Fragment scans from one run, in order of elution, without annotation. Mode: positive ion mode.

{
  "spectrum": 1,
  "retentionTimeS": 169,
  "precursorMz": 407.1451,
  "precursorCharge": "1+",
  "mass": [301.1154, 315.0975, 315.1349, 317.1519, 319.1294, 329.1135, 329.1502, 333.1099, 333.1404, 343.1287, 345.1408, 347.1252, 347.1617, 357.1092, 357.1469, 361.1411, 361.1794, 362.1280, 363.1571, 371.1208, 371.1617, 375.1208, 375.1584, 379.1536, 389.1351, 389.1733, 390.1599, 407.1393],
  "intensity": [4, 3, 3, 4, 4, 7, 3, 4, 4, 6, 5, 12, 3, 6, 3, 14, 4, 4, 6, 6, 3, 19, 11, 4, 28, 15, 3, 100]
}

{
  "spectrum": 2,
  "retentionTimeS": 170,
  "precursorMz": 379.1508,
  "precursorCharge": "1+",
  "mass": [319.1299, 333.1102, 333.1473, 347.1266, 347.1617, 361.1415, 361.1795, 379.1523],
  "intensity": [5, 3, 5, 4, 3, 10, 5, 100]
}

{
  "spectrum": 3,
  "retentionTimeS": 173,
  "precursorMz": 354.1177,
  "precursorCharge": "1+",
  "mass": [231.1013, 263.1014, 265.1190, 277.1182, 278.1012, 281.1140, 291.1335, 292.1169, 293.1492, 294.1347, 295.0945, 295.1291, 305.1129, 306.0949, 309.1109, 309.1448, 310.1267, 313.1412, 319.1289, 320.1126, 323.0901, 323.1237, 323.1605, 327.1273, 337.1069, 337.1398, 337.1778, 338.1202],
  "intensity": [9, 9, 8, 27, 14, 27, 15, 19, 13, 8, 19, 40, 31, 10, 21, 35, 31, 11, 18, 13, 9, 64, 13, 11, 13, 100, 21, 31]
}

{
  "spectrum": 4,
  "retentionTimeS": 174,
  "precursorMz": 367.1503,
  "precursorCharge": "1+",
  "mass": [289.1190, 293.1128, 303.1307, 305.1525, 306.1357, 307.1305, 317.1127, 321.1102, 321.1462, 322.1250, 331.1285, 332.1146, 335.0884, 335.1263, 335.1617, 348.1462, 349.1044, 349.1416, 349.1789, 350.1195, 367.1520],
  "intensity": [5, 6, 3, 3, 3, 9, 5, 3, 8, 4, 3, 2, 2, 14, 3, 3, 5, 22, 7, 4, 100]
}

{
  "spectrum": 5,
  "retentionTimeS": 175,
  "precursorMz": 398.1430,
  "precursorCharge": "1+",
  "mass": [274.1086, 288.1248, 292.1202, 302.1024, 306.0987, 306.1356, 316.1186, 320.1146, 324.1091, 330.0988, 334.0930, 334.1293, 335.1154, 338.0875, 338.1252, 338.1613, 348.1049, 352.1029, 352.1407, 353.1383, 362.1256, 362.1609, 366.1209, 366.1580, 380.0966, 380.1290, 380.1730, 398.1454],
  "intensity": [22, 18, 22, 33, 36, 21, 20, 59, 32, 19, 22, 54, 18, 18, 56, 21, 55, 19, 61, 19, 56, 24, 78, 28, 23, 100, 85, 90]
}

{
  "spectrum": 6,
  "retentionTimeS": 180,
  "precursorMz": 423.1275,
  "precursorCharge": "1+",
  "mass": [55.0360, 78.9475, 84.0972, 126.0350, 131.9775, 162.9817, 184.8710, 276.0796, 308.1488, 345.1454, 351.1539, 361.1741, 363.1181, 363.1544, 373.1417, 376.1398, 377.1337, 379.1854, 387.1535, 391.1114, 391.1503, 405.1265, 405.1694, 406.1866, 423.1295],
  "intensity": [3, 4, 4, 4, 3, 4, 4, 4, 4, 5, 4, 5, 8, 10, 4, 4, 11, 5, 6, 9, 21, 13, 18, 6, 100]
}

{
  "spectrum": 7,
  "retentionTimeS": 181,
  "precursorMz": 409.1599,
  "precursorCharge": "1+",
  "mass": [331.1266, 335.1238, 349.1397, 359.1225, 363.1170, 363.1573, 377.1350, 391.1506, 391.1900],
  "intensity": [23, 24, 40, 39, 25, 34, 65, 100, 49]
}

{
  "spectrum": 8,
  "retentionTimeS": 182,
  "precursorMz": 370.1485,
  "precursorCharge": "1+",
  "mass": [246.1123, 252.1216, 264.0865, 274.1063, 278.0999, 288.1230, 292.0820, 292.1182, 296.1116, 302.1016, 306.0961, 306.1335, 310.0916, 310.1284, 320.1127, 324.1076, 324.1449, 325.1415, 334.0932, 334.1287, 338.0866, 338.1236, 352.1020, 352.1398, 352.1768, 370.1454],
  "intensity": [11, 22, 9, 17, 20, 11, 12, 29, 28, 10, 13, 23, 17, 31, 31, 21, 32, 12, 15, 26, 22, 44, 28, 59, 26, 100]
}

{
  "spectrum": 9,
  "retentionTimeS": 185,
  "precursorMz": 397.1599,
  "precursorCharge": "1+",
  "mass": [221.0911, 291.0968, 301.1163, 305.1119, 319.0928, 319.1290, 320.1119, 323.1232, 333.1076, 333.1432, 334.1270, 337.1028, 337.1392, 347.1237, 351.1205, 351.1586, 352.1348, 353.1703, 361.1399, 362.1234, 365.0987, 365.1346, 365.1714, 379.1122, 379.1505, 379.1885, 380.1291, 397.1570],
  "intensity": [6, 5, 5, 7, 6, 11, 5, 13, 7, 6, 7, 8, 13, 18, 7, 12, 7, 5, 13, 5, 6, 36, 6, 12, 35, 7, 8, 100]
}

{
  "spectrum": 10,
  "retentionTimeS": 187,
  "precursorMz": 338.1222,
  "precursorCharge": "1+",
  "mass": [219.1002, 234.1129, 238.1065, 251.1039, 261.1263, 262.1067, 265.1168, 275.1006, 276.1224, 278.1005, 278.1374, 279.0978, 279.1329, 289.1167, 290.0994, 293.1123, 293.1482, 294.1306, 295.1638, 303.1317, 304.1175, 307.0926, 307.1277, 311.1263, 321.1082, 321.1431, 321.1813, 322.1262],
  "intensity": [8, 12, 11, 10, 13, 15, 31, 10, 17, 9, 12, 23, 45, 22, 11, 22, 34, 30, 11, 12, 12, 26, 91, 11, 39, 100, 16, 39]
}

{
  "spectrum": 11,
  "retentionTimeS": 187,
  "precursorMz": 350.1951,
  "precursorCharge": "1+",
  "mass": [234.1125, 248.0920, 273.1218, 277.0842, 277.1188, 287.1029, 288.1232, 290.1395, 291.0995, 291.1349, 292.1194, 301.1147, 305.1138, 305.1507, 306.1326, 307.1310, 307.1673, 309.1133, 319.0941, 319.1300, 319.1644, 323.1278, 323.1637, 333.1083, 333.1467, 333.1839, 334.1309, 350.1978],
  "intensity": [1, 1, 2, 2, 4, 2, 1, 1, 3, 7, 1, 3, 4, 6, 3, 1, 3, 2, 3, 15, 2, 2, 2, 5, 19, 4, 3, 100]
}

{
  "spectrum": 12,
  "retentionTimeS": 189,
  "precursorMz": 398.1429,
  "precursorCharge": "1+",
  "mass": [276.1208, 278.1031, 292.1187, 302.1038, 306.0957, 306.1365, 320.1146, 324.1054, 324.1457, 330.0985, 334.0938, 334.1296, 335.1146, 336.1461, 338.1248, 348.1099, 348.1458, 352.1409, 352.1764, 353.1352, 362.1211, 362.1630, 366.1205, 366.1565, 380.1285, 380.1738, 380.2077, 398.1449],
  "intensity": [21, 20, 31, 34, 27, 22, 55, 32, 25, 19, 23, 53, 20, 20, 67, 68, 25, 54, 23, 21, 50, 27, 100, 36, 92, 80, 22, 40]
}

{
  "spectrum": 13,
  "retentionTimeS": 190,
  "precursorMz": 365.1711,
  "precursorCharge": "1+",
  "mass": [194.1175, 245.1318, 287.1043, 291.1007, 291.1343, 301.1172, 304.1220, 305.1137, 305.1505, 315.0993, 315.1337, 319.1296, 319.1667, 320.1122, 321.1458, 332.1536, 333.1098, 333.1470, 337.1445, 337.1803, 346.1298, 346.1669, 347.1245, 347.1615, 347.2013, 365.1727],
  "intensity": [1, 1, 1, 1, 1, 1, 1, 2, 1, 1, 1, 2, 2, 1, 1, 1, 3, 4, 1, 1, 1, 1, 4, 6, 1, 100]
}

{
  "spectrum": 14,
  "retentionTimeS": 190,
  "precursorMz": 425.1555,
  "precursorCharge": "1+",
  "mass": [302.1018, 306.0973, 316.1184, 320.1127, 330.0995, 330.1351, 334.0951, 334.1295, 348.1100, 348.1467, 352.1390, 362.1243, 362.1596, 363.1496, 365.1360, 366.1200, 366.1572, 376.0990, 376.1428, 380.1305, 380.1713, 390.1199, 390.1552, 394.1152, 394.1540, 407.1457, 408.1325, 408.1692],
  "intensity": [39, 31, 32, 63, 51, 35, 56, 55, 100, 41, 39, 69, 40, 33, 37, 85, 48, 74, 60, 84, 39, 38, 64, 98, 90, 38, 84, 100]
}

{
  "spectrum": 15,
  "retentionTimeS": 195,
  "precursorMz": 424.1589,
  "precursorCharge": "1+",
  "mass": [379.1555, 407.1464, 407.1866],
  "intensity": [69, 75, 100]
}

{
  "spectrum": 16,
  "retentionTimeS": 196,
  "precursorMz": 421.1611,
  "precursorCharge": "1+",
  "mass": [361.1399, 389.1315, 403.1437, 403.1891],
  "intensity": [59, 66, 100, 59]
}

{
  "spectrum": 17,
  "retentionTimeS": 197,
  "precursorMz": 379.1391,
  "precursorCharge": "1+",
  "mass": [78.0534, 82.0148, 127.0495, 131.0163, 149.9959, 175.2272, 216.0111, 273.2921, 296.3331, 313.0208, 319.0952, 319.1291, 333.1459, 347.1250, 347.1627, 360.1822, 361.1403, 361.1796],
  "intensity": [24, 22, 26, 24, 28, 27, 22, 22, 24, 24, 21, 39, 48, 81, 74, 41, 72, 100]
}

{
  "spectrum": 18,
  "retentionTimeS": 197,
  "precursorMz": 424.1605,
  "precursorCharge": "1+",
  "mass": [62.0863, 85.9577, 122.0968, 177.9066, 218.0179, 289.7870, 332.1107, 346.1310, 351.1561, 352.8179, 363.1390, 364.1033, 364.1459, 375.1210, 379.1863, 392.1341, 392.1767, 393.1270, 393.1680, 396.1601, 406.1526, 407.1435, 407.1802],
  "intensity": [31, 31, 32, 35, 30, 37, 54, 64, 38, 33, 35, 49, 64, 49, 54, 55, 38, 92, 48, 37, 70, 79, 100]
}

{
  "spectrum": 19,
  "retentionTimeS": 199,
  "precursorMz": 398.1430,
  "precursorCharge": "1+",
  "mass": [274.1093, 276.1208, 278.1017, 288.1229, 292.1187, 302.1009, 306.0985, 306.1342, 316.1158, 320.1145, 320.1502, 324.1052, 330.0996, 334.0934, 334.1302, 338.1207, 338.1588, 348.1095, 348.1447, 352.1396, 352.1750, 362.1247, 362.1617, 366.1210, 366.1632, 380.1359, 380.1729, 398.1455],
  "intensity": [16, 21, 24, 16, 40, 29, 35, 27, 21, 65, 22, 33, 19, 17, 46, 50, 18, 61, 21, 56, 25, 44, 24, 85, 34, 100, 76, 87]
}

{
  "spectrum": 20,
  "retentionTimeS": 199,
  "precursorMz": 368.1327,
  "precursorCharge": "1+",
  "mass": [262.1054, 276.0864, 276.1231, 280.1169, 290.0992, 290.1377, 293.1125, 294.0938, 304.1171, 307.1283, 308.1128, 308.1498, 318.0966, 318.1331, 321.1449, 322.1277, 322.1627, 332.1128, 332.1493, 335.1231, 336.1048, 336.1463, 349.1399, 349.1782, 350.1232, 350.1568, 350.2002, 368.1305],
  "intensity": [12, 9, 12, 8, 20, 8, 7, 10, 15, 11, 23, 8, 19, 9, 7, 28, 9, 11, 11, 15, 33, 17, 20, 13, 44, 36, 23, 100]
}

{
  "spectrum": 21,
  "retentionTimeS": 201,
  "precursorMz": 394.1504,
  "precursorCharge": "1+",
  "mass": [72.9620, 79.8878, 126.0119, 184.8999, 249.9341, 265.1199, 299.1017, 317.1471, 321.1423, 331.1285, 334.1649, 335.1231, 335.1620, 345.1468, 349.1404, 349.1765, 351.1062, 363.1211, 363.1583, 377.1331, 377.1722, 377.2090, 392.4120],
  "intensity": [14, 13, 16, 16, 17, 15, 15, 18, 22, 29, 17, 33, 32, 15, 38, 24, 15, 56, 67, 68, 100, 18, 15]
}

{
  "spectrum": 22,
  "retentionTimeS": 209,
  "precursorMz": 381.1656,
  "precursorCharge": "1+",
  "mass": [307.1292, 321.1464, 322.1304, 335.1633, 336.1455, 349.1411, 350.1253, 363.1568, 364.1422, 364.1778, 381.1666],
  "intensity": [6, 6, 5, 5, 6, 13, 7, 14, 10, 5, 100]
}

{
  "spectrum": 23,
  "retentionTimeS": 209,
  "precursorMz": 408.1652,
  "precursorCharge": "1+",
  "mass": [349.1420, 377.1332, 391.1493, 391.1916],
  "intensity": [54, 100, 91, 68]
}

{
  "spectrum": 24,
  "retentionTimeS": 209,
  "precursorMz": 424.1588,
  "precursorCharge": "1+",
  "mass": [88.0997, 111.0430, 125.8823, 126.0520, 141.8198, 142.0874, 190.0598, 198.0828, 271.0528, 314.6900, 339.7247, 373.4069, 393.1680, 406.1845, 407.1389, 407.1823],
  "intensity": [28, 29, 24, 27, 27, 28, 26, 28, 40, 27, 37, 29, 53, 47, 41, 100]
}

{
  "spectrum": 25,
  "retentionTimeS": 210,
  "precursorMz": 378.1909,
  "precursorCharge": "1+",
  "mass": [63.0251, 112.1351, 125.9539, 149.9972, 191.9384, 193.1489, 227.8294, 255.0984, 257.9237, 314.2169, 319.1277, 333.1451, 333.1847, 334.1291, 347.1244, 347.1616, 351.1213, 361.1411, 361.1757, 362.1228, 378.1933],
  "intensity": [1, 1, 1, 1, 1, 1, 1, 1, 1, 1, 3, 2, 1, 2, 7, 4, 1, 6, 5, 2, 100]
}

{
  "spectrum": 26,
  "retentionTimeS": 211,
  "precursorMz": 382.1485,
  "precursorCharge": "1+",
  "mass": [304.1144, 307.1302, 321.1461, 322.1293, 332.1133, 335.1596, 336.1461, 346.1291, 349.1046, 349.1403, 350.1227, 363.1560, 364.1343, 364.1785, 382.1456],
  "intensity": [19, 15, 22, 23, 15, 19, 15, 13, 14, 49, 23, 37, 34, 24, 100]
}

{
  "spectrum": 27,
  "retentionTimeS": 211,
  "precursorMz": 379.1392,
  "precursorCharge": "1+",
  "mass": [65.0225, 78.9449, 112.0081, 115.9246, 163.1535, 223.0048, 301.1146, 314.0302, 319.0845, 319.1277, 330.1303, 333.1430, 335.1591, 346.1278, 347.1273, 347.1598, 360.1840, 361.1356, 361.1763, 370.8814],
  "intensity": [17, 20, 18, 19, 21, 20, 22, 24, 23, 51, 23, 27, 33, 23, 91, 66, 21, 92, 100, 19]
}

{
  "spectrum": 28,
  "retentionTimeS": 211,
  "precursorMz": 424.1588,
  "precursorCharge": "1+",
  "mass": [56.9791, 81.1082, 221.1005, 250.1498, 311.6801, 350.8919, 379.1864, 393.1278, 393.1690, 406.2233, 407.1831],
  "intensity": [33, 37, 38, 41, 40, 41, 40, 64, 86, 98, 100]
}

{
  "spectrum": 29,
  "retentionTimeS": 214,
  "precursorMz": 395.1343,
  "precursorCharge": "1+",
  "mass": [335.1255, 349.1411, 363.1211, 363.1552, 377.1311, 377.1733, 395.1371],
  "intensity": [7, 5, 8, 9, 9, 18, 100]
}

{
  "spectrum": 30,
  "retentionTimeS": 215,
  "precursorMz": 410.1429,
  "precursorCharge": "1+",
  "mass": [72.9993, 77.0146, 110.9601, 121.9837, 159.0175, 188.8089, 226.7373, 245.0717, 277.3127, 331.0194, 333.1412, 337.1013, 337.1388, 351.1578, 365.1719, 378.1148, 379.1489, 393.1187, 393.1651, 393.2064],
  "intensity": [19, 18, 18, 19, 24, 19, 19, 24, 20, 19, 22, 33, 32, 30, 40, 22, 56, 28, 100, 44]
}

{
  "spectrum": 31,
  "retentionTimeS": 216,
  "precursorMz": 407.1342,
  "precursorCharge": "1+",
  "mass": [333.1463, 347.1253, 347.1558, 361.1366, 361.1801, 375.1167, 375.1534, 389.1292, 389.1729, 407.1367],
  "intensity": [8, 9, 7, 8, 6, 14, 13, 15, 14, 100]
}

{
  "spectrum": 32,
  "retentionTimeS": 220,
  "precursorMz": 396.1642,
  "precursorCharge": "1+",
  "mass": [150.1447, 151.1112, 231.1024, 233.8094, 305.1141, 306.1314, 319.1323, 320.1217, 323.1263, 323.1621, 331.0919, 333.1066, 333.1429, 336.1476, 337.1125, 337.1446, 346.0923, 346.1405, 347.1258, 347.1622, 351.1572, 364.1491, 365.1401, 365.1701, 369.1795, 379.1029, 379.1496, 379.1908],
  "intensity": [12, 11, 12, 10, 25, 11, 23, 11, 29, 12, 10, 19, 15, 18, 16, 33, 16, 22, 24, 12, 46, 100, 52, 37, 13, 19, 63, 48]
}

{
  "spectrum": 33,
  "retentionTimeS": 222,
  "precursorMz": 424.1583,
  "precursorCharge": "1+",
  "mass": [88.9296, 88.9417, 135.8183, 156.0380, 225.0927, 232.9215, 364.7135, 407.1820, 413.2889, 415.8482],
  "intensity": [59, 61, 62, 76, 51, 50, 56, 100, 57, 60]
}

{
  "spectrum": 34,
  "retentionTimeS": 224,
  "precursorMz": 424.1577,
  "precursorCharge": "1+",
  "mass": [51.9981, 60.9984, 61.0554, 65.8865, 71.9946, 119.8856, 125.8791, 135.8394, 162.0651, 182.8336, 197.2204, 229.9810, 306.6837, 306.7172, 325.1860, 358.9941, 391.9727, 394.3289, 404.8718, 407.1364, 407.1823],
  "intensity": [46, 57, 44, 48, 80, 46, 49, 56, 43, 48, 44, 54, 54, 49, 51, 47, 85, 52, 52, 78, 100]
}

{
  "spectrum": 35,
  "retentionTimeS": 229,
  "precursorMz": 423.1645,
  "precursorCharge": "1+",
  "mass": [77.1094, 85.9179, 148.8427, 152.8692, 166.9292, 361.1207, 386.3854, 391.1503, 405.2068],
  "intensity": [48, 42, 48, 65, 44, 48, 46, 100, 92]
}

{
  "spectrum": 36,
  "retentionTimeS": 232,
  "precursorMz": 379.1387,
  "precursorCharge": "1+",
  "mass": [361.1758, 379.1431],
  "intensity": [8, 100]
}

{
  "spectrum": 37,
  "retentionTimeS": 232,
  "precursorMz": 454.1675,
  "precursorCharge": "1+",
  "mass": [62.0700, 79.0144, 115.9736, 155.8308, 164.0759, 165.1816, 185.0198, 186.0968, 226.0322, 249.2507, 384.7468, 436.8891],
  "intensity": [70, 87, 76, 93, 77, 97, 78, 87, 93, 94, 84, 100]
}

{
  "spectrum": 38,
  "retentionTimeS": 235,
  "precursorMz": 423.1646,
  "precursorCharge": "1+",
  "mass": [349.1384, 363.1563, 373.1402, 391.1492, 405.1202, 405.1645],
  "intensity": [53, 58, 51, 100, 39, 91]
}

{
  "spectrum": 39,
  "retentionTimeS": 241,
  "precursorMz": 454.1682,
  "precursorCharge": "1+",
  "mass": [51.9622, 79.0024, 92.9004, 93.9166, 96.9932, 136.0515, 320.8660, 351.1208, 351.7274, 360.2493, 361.1307, 454.1739],
  "intensity": [15, 15, 15, 15, 20, 16, 16, 18, 16, 18, 16, 100]
}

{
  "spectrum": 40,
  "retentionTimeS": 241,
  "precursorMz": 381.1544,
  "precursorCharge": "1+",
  "mass": [59.9558, 74.9952, 81.9924, 104.9514, 213.8242, 291.7804, 300.0364, 302.1059, 307.1310, 311.1639, 317.1101, 321.1092, 321.1458, 335.1647, 337.1281, 348.1476, 349.1410, 349.1783, 363.1569, 381.1592],
  "intensity": [2, 2, 2, 2, 2, 2, 3, 3, 4, 2, 3, 4, 6, 4, 3, 3, 10, 7, 7, 100]
}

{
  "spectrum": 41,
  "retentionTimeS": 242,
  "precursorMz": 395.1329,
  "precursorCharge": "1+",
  "mass": [335.1208, 335.1592, 363.1169, 363.1556, 377.1353, 377.1770, 395.1280],
  "intensity": [6, 5, 7, 11, 7, 10, 100]
}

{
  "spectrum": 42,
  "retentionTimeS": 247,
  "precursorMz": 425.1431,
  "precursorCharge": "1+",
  "mass": [50.9791, 51.9648, 52.0311, 61.9467, 79.0356, 125.8777, 223.1280, 238.1554, 270.0294, 322.2274, 333.1048, 333.1423, 352.1795, 407.1342, 425.1368],
  "intensity": [3, 4, 3, 3, 4, 4, 4, 4, 4, 5, 4, 4, 4, 7, 100]
}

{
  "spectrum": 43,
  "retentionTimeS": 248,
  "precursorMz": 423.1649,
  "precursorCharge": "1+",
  "mass": [345.1443, 349.1372, 363.1565, 391.1510, 405.1643, 423.1680],
  "intensity": [7, 10, 13, 19, 19, 100]
}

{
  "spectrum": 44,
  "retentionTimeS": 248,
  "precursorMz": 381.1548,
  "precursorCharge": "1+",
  "mass": [54.0185, 69.9772, 100.0767, 148.1652, 157.8973, 288.1605, 307.1323, 321.1432, 322.1280, 331.1298, 334.1231, 335.1631, 337.7236, 348.1814, 349.1415, 349.1791, 362.1626, 363.1048, 363.1561, 363.1972, 381.1584],
  "intensity": [3, 3, 4, 3, 3, 5, 9, 9, 6, 3, 4, 3, 3, 6, 12, 7, 6, 4, 12, 8, 100]
}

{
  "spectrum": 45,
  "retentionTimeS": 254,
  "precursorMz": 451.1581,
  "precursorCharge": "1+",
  "mass": [54.9001, 55.0420, 72.8938, 78.9190, 98.0105, 148.8382, 157.8526, 240.0146, 359.1585, 361.1233, 373.1379, 377.1289, 391.1483, 407.1333, 417.0883, 419.1429, 419.1831, 433.1105, 433.1540, 433.1973, 445.7316, 451.1636],
  "intensity": [1, 1, 2, 2, 1, 1, 1, 1, 2, 2, 3, 2, 4, 4, 1, 3, 3, 2, 5, 4, 2, 100]
}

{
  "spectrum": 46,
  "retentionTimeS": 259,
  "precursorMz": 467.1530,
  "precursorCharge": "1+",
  "mass": [72.0644, 75.1086, 79.0787, 101.1236, 168.8303, 181.2222, 197.8510, 202.1113, 235.9445, 247.0127, 344.1073, 434.1468, 452.1791, 460.4405, 467.1494],
  "intensity": [4, 3, 3, 4, 4, 4, 4, 4, 3, 4, 3, 4, 3, 4, 100]
}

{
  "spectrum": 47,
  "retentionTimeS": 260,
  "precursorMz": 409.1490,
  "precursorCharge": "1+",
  "mass": [391.1888, 409.1476],
  "intensity": [5, 100]
}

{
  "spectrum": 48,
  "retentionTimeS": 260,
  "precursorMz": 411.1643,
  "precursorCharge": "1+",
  "mass": [54.0436, 58.0809, 64.0916, 80.9742, 88.9121, 169.0851, 206.8646, 224.0586, 231.0612, 252.9996, 256.7299, 305.1127, 319.1289, 323.3723, 333.1471, 334.1279, 337.1393, 337.7020, 339.1640, 351.1576, 361.1417, 367.1348, 379.1543, 383.1530, 389.1652, 393.1173, 393.1630, 411.1673],
  "intensity": [5, 5, 5, 5, 5, 5, 5, 5, 5, 5, 5, 5, 5, 5, 7, 5, 9, 5, 6, 8, 5, 8, 18, 5, 5, 9, 5, 100]
}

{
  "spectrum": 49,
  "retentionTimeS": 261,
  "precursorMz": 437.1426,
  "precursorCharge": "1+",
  "mass": [59.0190, 66.9358, 74.9386, 86.9141, 119.0276, 119.8719, 152.0249, 169.8249, 222.0780, 275.9818, 311.7275, 377.1685, 405.1228, 405.1643, 419.1340, 419.1801, 425.1183, 437.1377],
  "intensity": [2, 2, 2, 3, 2, 2, 2, 2, 2, 2, 2, 4, 2, 3, 4, 3, 2, 100]
}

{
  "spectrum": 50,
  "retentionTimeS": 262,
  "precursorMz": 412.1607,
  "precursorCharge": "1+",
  "mass": [128.0699, 149.9904, 153.0727, 189.0893, 251.1064, 253.1208, 267.1024, 279.1366, 283.9114, 293.1133, 295.1345, 307.1299, 311.1325, 320.1085, 321.1124, 321.1468, 325.1087, 335.1638, 337.1142, 339.1259, 353.1403, 363.1617, 367.1565, 367.1935, 381.1427, 385.1729, 395.1510, 395.1899],
  "intensity": [18, 17, 20, 20, 18, 19, 29, 19, 17, 17, 29, 31, 18, 25, 26, 35, 30, 36, 18, 41, 100, 20, 55, 25, 46, 31, 57, 36]
}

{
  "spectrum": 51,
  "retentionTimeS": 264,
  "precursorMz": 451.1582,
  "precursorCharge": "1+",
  "mass": [373.1367, 391.1474, 419.1371, 419.1921, 433.1515, 451.1607],
  "intensity": [4, 4, 6, 4, 9, 100]
}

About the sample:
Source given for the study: environmental samples
MS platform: Q Exactive
Study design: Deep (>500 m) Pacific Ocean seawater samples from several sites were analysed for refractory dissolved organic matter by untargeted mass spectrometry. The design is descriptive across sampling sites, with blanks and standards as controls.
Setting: Station M, Pacific, deep water (>500 m)
Material: deep seawater dissolved organic matter
Study: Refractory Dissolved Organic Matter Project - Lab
